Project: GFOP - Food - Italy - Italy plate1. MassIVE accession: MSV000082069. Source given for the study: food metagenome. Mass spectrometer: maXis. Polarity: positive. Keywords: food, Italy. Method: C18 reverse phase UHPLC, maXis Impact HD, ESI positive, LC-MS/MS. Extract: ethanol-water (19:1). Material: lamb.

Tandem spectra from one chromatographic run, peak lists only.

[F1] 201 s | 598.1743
{"ms2": [[291.0900, 1.00], [308.0893, 0.27], [179.0485, 0.25], [227.1305, 0.17], [292.0938, 0.16], [233.0610, 0.15], [162.0216, 0.13], [130.0494, 0.06], [168.0078, 0.06], [245.0645, 0.06], [372.0706, 0.05], [293.0867, 0.05]]}

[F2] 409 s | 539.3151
{"ms2": [[483.2495, 1.00], [184.0736, 0.80], [104.1071, 0.35], [146.9800, 0.22], [337.2738, 0.14], [484.2544, 0.13], [124.9975, 0.06], [502.3275, 0.04], [86.0968, 0.04], [339.2872, 0.03], [539.3201, 0.03], [473.2053, 0.03], [526.3306, 0.03], [439.2219, 0.03], [337.2017, 0.02]]}

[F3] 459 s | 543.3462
{"ms2": [[487.2795, 1.00], [104.1069, 0.24], [341.3061, 0.21], [488.2837, 0.16], [146.9819, 0.12], [184.0726, 0.07], [506.3572, 0.05], [543.3495, 0.04], [86.0986, 0.03], [342.3080, 0.02], [443.2522, 0.02], [507.3663, 0.02], [513.8016, 0.02], [212.0516, 0.02], [514.3093, 0.02], [477.2263, 0.02], [254.9974, 0.01], [105.1110, 0.01]]}

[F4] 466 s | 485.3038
{"ms2": [[445.2693, 1.00], [176.9930, 0.28], [446.2731, 0.13], [461.2412, 0.12], [365.3004, 0.09], [427.2578, 0.08], [210.9691, 0.08], [479.2423, 0.05], [120.9643, 0.05], [294.3182, 0.05], [154.9421, 0.04], [145.9948, 0.04], [326.9532, 0.04], [312.3251, 0.04], [184.0696, 0.04], [290.9353, 0.03], [228.9766, 0.03]]}

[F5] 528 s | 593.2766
{"ms2": [[593.2761, 1.00], [264.2693, 0.17], [533.2493, 0.13], [534.2535, 0.08], [282.2778, 0.05], [252.2651, 0.05], [265.2701, 0.05], [274.0958, 0.04]]}

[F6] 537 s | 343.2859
{"ms2": [[184.0733, 1.00], [264.2702, 0.64], [124.9995, 0.15], [265.2735, 0.13], [86.0964, 0.09], [82.0649, 0.03], [185.0739, 0.03], [95.0739, 0.03], [166.0627, 0.03]]}

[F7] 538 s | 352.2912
{"ms2": [[184.0733, 1.00], [264.2687, 0.71], [124.9995, 0.19], [265.2724, 0.13], [185.0762, 0.06], [86.0969, 0.05], [256.2621, 0.03], [98.9838, 0.02], [266.2723, 0.02], [166.0624, 0.02], [186.0755, 0.01], [82.0642, 0.01], [96.0827, 0.01]]}

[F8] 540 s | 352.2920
{"ms2": [[184.0733, 1.00], [264.2685, 0.69], [124.9994, 0.16], [265.2726, 0.13], [86.0970, 0.08], [185.0771, 0.07], [256.2650, 0.03], [98.9840, 0.02], [186.0783, 0.02], [82.0668, 0.01], [96.0808, 0.01], [166.0605, 0.01]]}

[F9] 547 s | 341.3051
{"ms2": [[184.0733, 1.00], [264.2683, 0.68], [124.9997, 0.21], [265.2730, 0.13], [86.0970, 0.07], [185.0776, 0.06], [341.3059, 0.05], [256.2623, 0.04], [82.0655, 0.03], [166.0645, 0.03]]}

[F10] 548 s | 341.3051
{"ms2": [[184.0733, 1.00], [264.2686, 0.72], [125.0002, 0.17], [265.2724, 0.10], [86.0979, 0.05], [185.0777, 0.05], [256.2659, 0.03], [184.0388, 0.03], [107.0869, 0.03], [82.0666, 0.02]]}

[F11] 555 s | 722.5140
{"ms2": [[542.4909, 1.00], [666.4850, 0.86], [335.2576, 0.45], [337.2732, 0.42], [667.4847, 0.30], [543.4953, 0.25], [146.9808, 0.20], [184.0733, 0.16], [583.5098, 0.16], [502.4983, 0.09], [359.2572, 0.09], [338.2800, 0.09], [336.2613, 0.08], [386.2427, 0.07], [339.2879, 0.07], [390.2781, 0.07], [245.2262, 0.07], [86.0968, 0.05]]}

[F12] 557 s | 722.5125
{"ms2": [[542.4923, 1.00], [666.4821, 0.80], [335.2585, 0.48], [337.2736, 0.48], [543.4927, 0.31], [667.4860, 0.24], [184.0719, 0.24], [146.9817, 0.21], [583.5065, 0.14], [359.2594, 0.14], [390.2788, 0.10], [338.2733, 0.09], [336.2609, 0.08], [109.1015, 0.07], [386.2400, 0.06], [585.5239, 0.06], [135.1181, 0.06], [245.2273, 0.06]]}

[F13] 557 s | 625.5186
{"ms2": [[622.0291, 1.00], [623.0325, 0.25], [540.0064, 0.13], [477.9880, 0.06], [558.0172, 0.05], [393.9679, 0.04], [455.9875, 0.03], [475.9954, 0.03], [413.9751, 0.03], [541.0089, 0.03], [331.9533, 0.02], [351.9596, 0.02], [415.9728, 0.02], [289.9425, 0.02], [625.5209, 0.02], [559.0166, 0.01], [457.9862, 0.01], [269.9375, 0.01]]}

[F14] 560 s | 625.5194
{"ms2": [[622.0287, 1.00], [623.0314, 0.26], [540.0049, 0.12], [477.9890, 0.05], [558.0149, 0.05], [541.0093, 0.03], [393.9679, 0.03], [475.9916, 0.03], [455.9824, 0.02], [413.9763, 0.02], [331.9534, 0.02], [415.9776, 0.02], [625.5191, 0.02], [457.9841, 0.02], [559.0184, 0.01]]}

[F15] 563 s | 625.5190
{"ms2": [[622.0292, 1.00], [623.0311, 0.26], [540.0061, 0.13], [477.9884, 0.06], [558.0140, 0.04], [475.9945, 0.04], [393.9701, 0.04], [455.9860, 0.03], [541.0073, 0.02], [415.9718, 0.02], [413.9749, 0.02], [331.9537, 0.02], [625.5171, 0.02], [411.9810, 0.01], [351.9583, 0.01], [559.0190, 0.01]]}

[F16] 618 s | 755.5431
{"ms2": [[184.0732, 1.00], [611.5402, 0.19], [146.9815, 0.17], [695.4622, 0.10], [571.4683, 0.10], [612.5432, 0.10], [549.4879, 0.07], [755.5394, 0.05], [185.0761, 0.04], [696.4650, 0.04], [572.4741, 0.04], [550.4925, 0.03], [613.5449, 0.02], [388.2905, 0.02], [356.2950, 0.02], [125.0001, 0.02], [389.2961, 0.01], [387.2914, 0.01]]}

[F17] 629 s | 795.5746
{"ms2": [[184.0731, 1.00], [653.5505, 0.13], [185.0759, 0.11], [651.5339, 0.07], [654.5539, 0.06], [792.5840, 0.06], [793.5930, 0.04], [186.0779, 0.03], [652.5369, 0.03], [125.0000, 0.02], [146.9816, 0.02], [737.4529, 0.01], [86.0967, 0.01], [655.5574, 0.01]]}

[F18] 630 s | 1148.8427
{"ms2": [[184.0732, 1.00], [780.5505, 0.66], [758.5704, 0.50], [781.5549, 0.30], [759.5726, 0.19], [721.4781, 0.18], [782.5600, 0.10], [597.4859, 0.09], [146.9820, 0.09], [722.4819, 0.08], [185.0776, 0.06], [760.5720, 0.05], [754.5307, 0.04], [598.4901, 0.04], [575.4987, 0.04], [723.4849, 0.02], [86.0951, 0.02], [783.5621, 0.02]]}

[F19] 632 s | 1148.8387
{"ms2": [[184.0731, 1.00], [780.5522, 0.73], [758.5693, 0.48], [781.5557, 0.28], [759.5726, 0.23], [721.4772, 0.17], [146.9817, 0.09], [597.4846, 0.09], [782.5606, 0.08], [722.4829, 0.06], [760.5765, 0.05], [185.0764, 0.05], [575.5024, 0.03], [598.4910, 0.03], [783.5596, 0.02], [772.5875, 0.02], [754.5320, 0.02], [723.4885, 0.02]]}

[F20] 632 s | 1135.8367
{"ms2": [[184.0739, 1.00], [780.5510, 0.42], [758.5703, 0.31], [754.5330, 0.16], [781.5508, 0.16], [759.5685, 0.15], [721.4749, 0.11], [732.5517, 0.11], [146.9829, 0.10], [755.5400, 0.08], [185.0775, 0.07], [722.4810, 0.06], [597.4870, 0.05], [733.5549, 0.04], [782.5563, 0.04], [695.4564, 0.03], [571.4732, 0.03], [760.5744, 0.03]]}

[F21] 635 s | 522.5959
{"ms2": [[522.5974, 1.00], [184.0727, 0.40], [298.3465, 0.03], [185.0739, 0.03]]}

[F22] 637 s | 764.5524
{"ms2": [[184.0734, 1.00], [185.0764, 0.28], [186.0780, 0.17], [627.5350, 0.17], [761.5777, 0.08], [628.5381, 0.04], [341.3046, 0.04], [623.5052, 0.03], [124.9998, 0.03], [387.2900, 0.02], [760.5742, 0.02], [762.5829, 0.02], [187.0805, 0.02], [624.5079, 0.02], [86.0974, 0.02], [330.2780, 0.01], [337.2732, 0.01], [146.9812, 0.01]]}

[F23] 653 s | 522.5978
{"ms2": [[522.5964, 1.00], [184.0737, 0.11], [283.2596, 0.04], [298.3470, 0.02], [270.3198, 0.02], [185.0755, 0.01]]}

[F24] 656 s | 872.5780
{"ms2": [[593.2742, 1.00], [872.5736, 0.64], [594.2769, 0.35], [592.2668, 0.33], [533.2546, 0.27], [184.0728, 0.17], [595.2805, 0.11], [758.5673, 0.11], [534.2563, 0.08], [759.5626, 0.04], [575.4940, 0.04], [596.2774, 0.03], [601.5121, 0.03], [533.2009, 0.03]]}

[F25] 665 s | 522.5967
{"ms2": [[522.5984, 1.00], [283.2611, 0.16], [250.2526, 0.15], [270.2782, 0.11], [184.0751, 0.08], [264.2678, 0.05], [238.2515, 0.04], [298.3476, 0.02], [251.2599, 0.02], [268.2643, 0.02], [284.2632, 0.02]]}

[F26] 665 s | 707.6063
{"ms2": [[707.6050, 1.00], [184.0736, 0.89], [705.5892, 0.11], [185.0770, 0.08], [125.0017, 0.02], [186.0761, 0.02]]}

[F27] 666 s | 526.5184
{"ms2": [[283.2637, 1.00], [526.5182, 0.97], [270.2784, 0.87], [523.5996, 0.60], [284.2671, 0.23], [524.6051, 0.16], [271.2831, 0.15], [288.2905, 0.08], [522.5900, 0.04]]}

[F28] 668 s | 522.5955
{"ms2": [[522.5974, 1.00], [270.2786, 0.20], [283.2643, 0.19], [184.0744, 0.09], [298.3494, 0.02], [270.3149, 0.02], [288.2810, 0.02]]}

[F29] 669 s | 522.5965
{"ms2": [[522.5965, 1.00], [283.2628, 0.27], [270.2793, 0.20], [184.0746, 0.08], [271.2815, 0.03], [284.2632, 0.03], [381.3308, 0.02]]}

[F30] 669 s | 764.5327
{"ms2": [[184.0732, 1.00], [627.5350, 0.64], [185.0763, 0.26], [341.3057, 0.24], [628.5388, 0.16], [186.0784, 0.16], [761.5782, 0.08], [623.5040, 0.05], [203.1788, 0.04], [330.2793, 0.03], [124.9994, 0.03], [187.0813, 0.02], [624.5068, 0.02], [267.2669, 0.02], [133.1005, 0.02], [361.2715, 0.02], [342.3071, 0.02], [310.3099, 0.02]]}

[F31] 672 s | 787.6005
{"ms2": [[184.0735, 1.00], [649.5172, 0.37], [187.0372, 0.27], [164.0077, 0.25], [747.4944, 0.20], [787.5967, 0.15], [650.5198, 0.14], [627.5330, 0.10], [784.5807, 0.08], [185.0775, 0.07], [146.9823, 0.07], [120.9659, 0.06], [748.4960, 0.05], [729.4866, 0.04], [341.3043, 0.04], [645.4904, 0.04], [463.2208, 0.03], [628.5404, 0.03]]}

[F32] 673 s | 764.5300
{"ms2": [[184.0734, 1.00], [627.5350, 0.60], [185.0769, 0.23], [341.3055, 0.19], [628.5391, 0.16], [186.0777, 0.15], [761.5786, 0.09], [623.5029, 0.04], [203.1787, 0.03], [330.2802, 0.03], [624.5042, 0.03], [267.2683, 0.03], [760.5785, 0.02], [125.0003, 0.02], [342.3082, 0.02], [361.2752, 0.02], [762.5806, 0.02], [339.2887, 0.02]]}

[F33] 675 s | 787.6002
{"ms2": [[184.0727, 1.00], [187.0366, 0.47], [649.5159, 0.32], [164.0076, 0.23], [787.5983, 0.22], [747.4907, 0.19], [627.5353, 0.10], [650.5179, 0.09], [120.9649, 0.07], [185.0762, 0.07], [748.5005, 0.06], [784.5770, 0.06], [729.4889, 0.06], [146.9828, 0.06], [785.5882, 0.04], [188.0379, 0.04], [125.0011, 0.04], [730.4907, 0.04]]}

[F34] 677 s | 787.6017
{"ms2": [[184.0732, 1.00], [187.0367, 0.70], [787.5982, 0.49], [649.5190, 0.36], [164.0090, 0.25], [747.4954, 0.15], [120.9660, 0.10], [627.5337, 0.10], [650.5171, 0.10], [623.5541, 0.09], [185.0753, 0.08], [729.4840, 0.07], [748.5007, 0.06], [341.3012, 0.06], [784.5740, 0.05], [624.5586, 0.05], [146.9808, 0.04], [628.5347, 0.04]]}

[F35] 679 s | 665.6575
{"ms2": [[383.3995, 1.00], [647.6437, 0.96], [381.3859, 0.93], [311.2942, 0.81], [648.6472, 0.49], [382.3863, 0.23], [384.4001, 0.20], [283.2609, 0.16], [366.3719, 0.16], [312.2954, 0.14], [364.3562, 0.12], [649.6505, 0.11], [100.1108, 0.11], [367.3769, 0.06], [117.1380, 0.06], [665.6548, 0.06], [365.3698, 0.04], [663.4504, 0.04]]}

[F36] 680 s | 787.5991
{"ms2": [[187.0363, 1.00], [184.0730, 0.76], [787.6000, 0.60], [649.5168, 0.19], [164.0077, 0.14], [747.4921, 0.10], [188.0392, 0.10], [623.5499, 0.08], [627.5344, 0.08], [650.5214, 0.06], [120.9657, 0.06], [729.4850, 0.05], [185.0749, 0.05], [784.5822, 0.05], [624.5563, 0.05], [146.9803, 0.03], [341.3038, 0.03], [205.0464, 0.03]]}

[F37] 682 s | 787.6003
{"ms2": [[187.0368, 1.00], [787.5999, 0.53], [184.0732, 0.40], [649.5178, 0.12], [623.5505, 0.11], [188.0393, 0.10], [164.0080, 0.08], [624.5560, 0.06], [747.4924, 0.06], [650.5192, 0.04], [120.9655, 0.04], [146.9826, 0.03], [627.5365, 0.03], [185.0786, 0.03], [729.4841, 0.03], [205.0457, 0.03], [748.4915, 0.02], [730.4952, 0.02]]}

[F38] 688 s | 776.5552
{"ms2": [[146.9815, 1.00], [597.4850, 0.84], [721.4769, 0.79], [575.5021, 0.41], [385.2717, 0.22], [598.4890, 0.21], [722.4809, 0.20], [576.5060, 0.12], [184.0743, 0.10], [386.2761, 0.07], [86.0965, 0.07], [465.2360, 0.05], [263.2362, 0.04], [239.2352, 0.03], [307.2959, 0.03], [164.9909, 0.03], [502.3318, 0.03], [294.3175, 0.02]]}

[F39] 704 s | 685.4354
{"ms2": [[685.4360, 1.00], [683.4294, 0.01]]}

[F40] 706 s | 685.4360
{"ms2": [[685.4355, 1.00]]}

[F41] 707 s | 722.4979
{"ms2": [[685.4356, 1.00], [686.4392, 0.24], [551.3279, 0.23], [607.3904, 0.22], [495.2652, 0.17], [663.4542, 0.14], [608.3930, 0.09], [552.3303, 0.08], [664.4583, 0.06], [496.2686, 0.04], [439.2041, 0.02], [665.4572, 0.02], [359.2560, 0.02], [578.5223, 0.02], [609.3978, 0.02], [553.3319, 0.01], [184.0729, 0.01], [440.2052, 0.01]]}

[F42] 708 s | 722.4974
{"ms2": [[685.4351, 1.00], [686.4393, 0.25], [551.3272, 0.20], [607.3912, 0.17], [495.2650, 0.16], [663.4537, 0.13], [608.3930, 0.08], [552.3323, 0.07], [664.4557, 0.06], [496.2713, 0.05], [359.2586, 0.05], [439.2059, 0.04], [578.5219, 0.03], [363.2890, 0.01], [364.2560, 0.01], [609.3936, 0.01], [440.2073, 0.01], [553.3359, 0.01]]}

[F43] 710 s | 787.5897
{"ms2": [[184.0732, 1.00], [187.0370, 0.45], [787.5996, 0.25], [729.4852, 0.19], [124.0875, 0.17], [146.9835, 0.13], [649.5183, 0.12], [164.0077, 0.09], [747.4957, 0.09], [784.5814, 0.08], [650.5252, 0.07], [185.0780, 0.07], [188.0411, 0.06], [730.4896, 0.06], [785.5870, 0.06], [623.5530, 0.06], [627.5352, 0.05], [124.9994, 0.04]]}

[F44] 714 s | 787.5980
{"ms2": [[184.0733, 1.00], [187.0365, 0.55], [787.5987, 0.31], [729.4844, 0.18], [649.5145, 0.14], [146.9826, 0.11], [164.0079, 0.09], [747.4883, 0.09], [784.5857, 0.08], [730.4897, 0.07], [188.0403, 0.07], [124.0872, 0.07], [623.5499, 0.06], [627.5367, 0.06], [785.5896, 0.06], [185.0749, 0.06], [650.5175, 0.05], [605.4932, 0.04]]}

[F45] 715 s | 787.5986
{"ms2": [[184.0736, 1.00], [187.0368, 0.61], [787.6010, 0.35], [649.5170, 0.18], [729.4817, 0.16], [164.0072, 0.12], [146.9832, 0.12], [185.0760, 0.09], [784.5826, 0.09], [188.0411, 0.09], [623.5541, 0.09], [730.4935, 0.07], [747.4967, 0.07], [650.5232, 0.06], [785.5940, 0.06], [624.5569, 0.06], [605.4874, 0.05], [124.0867, 0.05]]}

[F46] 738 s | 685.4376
{"ms2": [[685.4337, 1.00], [331.2575, 0.05]]}

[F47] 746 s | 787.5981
{"ms2": [[184.0729, 1.00], [187.0361, 0.40], [787.5996, 0.34], [729.4806, 0.17], [730.4847, 0.12], [146.9830, 0.12], [784.5797, 0.11], [649.5186, 0.09], [605.4897, 0.08], [164.0076, 0.05], [785.5897, 0.05], [185.0775, 0.05], [188.0390, 0.05], [747.4962, 0.04], [606.4942, 0.04], [627.5373, 0.04], [623.5531, 0.03], [583.5082, 0.03]]}

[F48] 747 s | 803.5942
{"ms2": [[803.5944, 1.00], [639.5468, 0.79], [187.0364, 0.51], [640.5519, 0.38], [641.5526, 0.09], [184.0739, 0.08], [146.9812, 0.04], [623.5018, 0.04], [747.4945, 0.03], [188.0403, 0.03], [785.5820, 0.02], [801.5521, 0.02], [621.5003, 0.02], [748.4964, 0.02], [745.4688, 0.01]]}

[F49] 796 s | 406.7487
{"ms2": [[335.1665, 1.00], [163.0146, 0.58], [333.1510, 0.42], [184.0742, 0.33], [124.9988, 0.33], [351.1627, 0.19], [334.1711, 0.18], [336.1726, 0.17], [86.0972, 0.16], [331.1375, 0.11], [166.0627, 0.09], [181.0251, 0.08], [283.1121, 0.08], [199.0022, 0.08], [215.0518, 0.08], [131.0022, 0.08], [237.0560, 0.07], [255.0712, 0.07]]}

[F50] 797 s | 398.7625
{"ms2": [[337.2059, 1.00], [319.1940, 0.49], [163.0159, 0.21], [338.2091, 0.18], [331.2172, 0.16], [320.1955, 0.12], [124.9996, 0.12], [313.2038, 0.11], [355.2174, 0.08], [86.0982, 0.08], [133.9708, 0.08], [115.9601, 0.08], [184.0726, 0.06], [181.0270, 0.05], [371.2238, 0.04], [295.1935, 0.04], [180.9569, 0.04], [339.2085, 0.04]]}

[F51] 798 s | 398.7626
{"ms2": [[337.2057, 1.00], [319.1955, 0.47], [115.9614, 0.20], [338.2074, 0.16], [313.2068, 0.10], [133.9695, 0.09], [320.2001, 0.09], [86.0962, 0.08], [163.0147, 0.07], [184.0740, 0.07], [355.2167, 0.07], [331.2152, 0.06], [125.0026, 0.06], [295.1940, 0.04], [393.9794, 0.04], [332.2148, 0.04], [339.2075, 0.04], [166.0609, 0.03]]}
